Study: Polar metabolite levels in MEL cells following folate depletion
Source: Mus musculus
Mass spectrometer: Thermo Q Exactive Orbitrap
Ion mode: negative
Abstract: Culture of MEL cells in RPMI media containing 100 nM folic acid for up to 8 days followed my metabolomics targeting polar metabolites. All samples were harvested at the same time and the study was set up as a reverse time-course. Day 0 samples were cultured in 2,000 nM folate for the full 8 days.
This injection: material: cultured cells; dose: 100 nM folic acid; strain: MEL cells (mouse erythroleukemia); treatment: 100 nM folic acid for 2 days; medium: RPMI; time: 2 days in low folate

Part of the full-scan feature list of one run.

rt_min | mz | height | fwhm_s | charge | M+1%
11.20 | 557.496 | 6.1e4 | 12 | - | -
11.20 | 233.031 | 5.8e4 | 14 | - | -
11.20 | 387.971 | 4.4e4 | 25 | - | -
11.20 | 284.066 | 4.4e4 | 12 | - | -
11.20 | 519.192 | 4.2e4 | 16 | - | -
11.24 | 587.033 | 2.5e5 | 12 | - | -
11.24 | 419.025 | 2.3e5 | 14 | - | -
11.24 | 330.961 | 1.1e5 | 12 | - | -
11.24 | 406.033 | 1.0e5 | 19 | - | -
11.24 | 456.994 | 9.4e4 | 12 | - | -
11.24 | 328.938 | 8.9e4 | 14 | - | -
11.24 | 166.023 | 6.2e4 | 144 | - | -
11.24 | 602.998 | 5.7e4 | 9 | - | -
11.24 | 365.054 | 4.2e4 | 12 | - | -
11.28 | 309.507 | 4.3e5 | 14 | - | -
11.28 | 415.038 | 3.7e5 | 14 | - | -
11.28 | 310.990 | 3.6e5 | 25 | - | -
11.28 | 349.023 | 2.5e5 | 14 | - | -
11.28 | 390.956 | 1.2e5 | 14 | - | -
11.28 | 152.987 | 1.2e5 | 16 | - | -
11.28 | 304.983 | 9.0e4 | 12 | - | -
11.28 | 172.002 | 7.4e4 | 23 | - | -
11.28 | 199.171 | 7.4e4 | 90 | - | -
11.28 | 346.949 | 7.2e4 | 14 | - | -
11.28 | 310.009 | 7.1e4 | 12 | - | -
11.28 | 134.979 | 6.9e4 | 19 | - | -
11.28 | 620.023 | 6.7e4 | 12 | - | -
11.28 | 157.012 | 6.7e4 | 14 | - | -
11.28 | 338.041 | 4.7e4 | 12 | - | -
11.28 | 312.173 | 4.3e4 | 9 | - | -
11.28 | 444.092 | 3.2e4 | 9 | - | -
11.28 | 233.155 | 2.6e4 | 9 | - | -
11.31 | 319.045 | 5.0e5 | 16 | - | -
11.31 | 407.029 | 3.4e5 | 16 | 1 | 14
11.31 | 123.902 | 2.8e5 | 142 | - | -
11.31 | 425.040 | 2.7e5 | 12 | - | -
11.31 | 390.038 | 2.5e5 | 21 | - | -
11.31 | 228.997 | 1.9e5 | 16 | - | -
11.31 | 388.967 | 1.9e5 | 28 | - | -
11.31 | 323.077 | 1.9e5 | 16 | - | -
11.31 | 362.052 | 1.3e5 | 14 | - | -
11.31 | 309.993 | 1.1e5 | 23 | - | -
11.31 | 394.013 | 9.6e4 | 19 | - | -
11.31 | 381.033 | 7.2e4 | 16 | - | -
11.31 | 135.072 | 7.0e4 | 16 | - | -
11.31 | 239.004 | 6.9e4 | 33 | - | -
11.31 | 367.067 | 6.5e4 | 12 | - | -
11.31 | 211.034 | 5.7e4 | 9 | - | -
11.31 | 424.043 | 4.9e4 | 12 | - | -
11.31 | 395.013 | 4.4e4 | 14 | - | -
11.31 | 125.036 | 4.4e4 | 51 | - | -
11.31 | 136.962 | 4.3e4 | 28 | - | -
11.31 | 154.088 | 3.7e4 | 9 | - | -
11.31 | 135.040 | 3.4e4 | 9 | - | -
11.31 | 216.929 | 3.3e4 | 9 | - | -
11.31 | 422.040 | 3.2e4 | 16 | - | -
11.35 | 365.038 | 3.1e5 | 37 | 1 | 16
11.35 | 303.084 | 2.9e5 | 14 | - | -
11.35 | 135.037 | 1.5e5 | 12 | - | -
11.35 | 318.061 | 1.1e5 | 16 | - | -
11.35 | 232.925 | 1.1e5 | 51 | - | -
11.35 | 332.064 | 1.1e5 | 14 | - | -
11.35 | 135.083 | 4.8e4 | 16 | - | -
11.35 | 321.048 | 3.8e4 | 12 | - | -
11.39 | 349.055 | 4.4e5 | 23 | 1 | 13
11.39 | 357.001 | 3.1e5 | 16 | - | -
11.39 | 302.011 | 8.7e4 | 12 | - | -
11.39 | 171.140 | 7.4e4 | 213 | - | -
11.39 | 281.005 | 7.2e4 | 14 | - | -
11.39 | 380.016 | 7.0e4 | 16 | - | -
11.39 | 138.981 | 4.5e4 | 12 | - | -
11.39 | 134.989 | 4.0e4 | 16 | - | -
11.39 | 340.942 | 3.4e4 | 14 | - | -
11.43 | 132.031 | 4.0e5 | 16 | - | -
11.43 | 347.003 | 3.1e5 | 12 | - | -
11.43 | 467.046 | 3.0e5 | 14 | - | -
11.43 | 381.083 | 3.0e5 | 14 | - | -
11.43 | 199.002 | 2.8e5 | 14 | - | -
11.43 | 377.014 | 2.7e5 | 19 | - | -
11.43 | 519.053 | 2.6e5 | 8 | - | -
11.43 | 445.017 | 2.3e5 | 12 | - | -
11.43 | 589.110 | 1.5e5 | 14 | 1 | 24
11.43 | 400.995 | 1.4e5 | 14 | - | -
11.43 | 435.056 | 1.4e5 | 16 | - | -
11.43 | 447.065 | 1.2e5 | 12 | - | -
11.43 | 328.993 | 1.0e5 | 12 | - | -
11.43 | 415.006 | 1.0e5 | 9 | - | -
11.43 | 685.116 | 9.4e4 | 9 | - | -
11.43 | 359.003 | 9.0e4 | 16 | - | -
11.43 | 304.062 | 7.0e4 | 12 | - | -
11.43 | 451.051 | 7.0e4 | 14 | - | -
11.43 | 378.983 | 6.9e4 | 12 | - | -
11.43 | 356.388 | 6.9e4 | 12 | - | -
11.43 | 364.056 | 6.7e4 | 16 | - | -
11.43 | 212.037 | 6.7e4 | 16 | - | -
11.43 | 475.032 | 6.3e4 | 9 | - | -
11.43 | 633.133 | 6.0e4 | 9 | - | -
11.43 | 365.014 | 5.9e4 | 9 | - | -
11.43 | 220.984 | 5.2e4 | 16 | - | -
11.43 | 523.059 | 5.0e4 | 12 | - | -
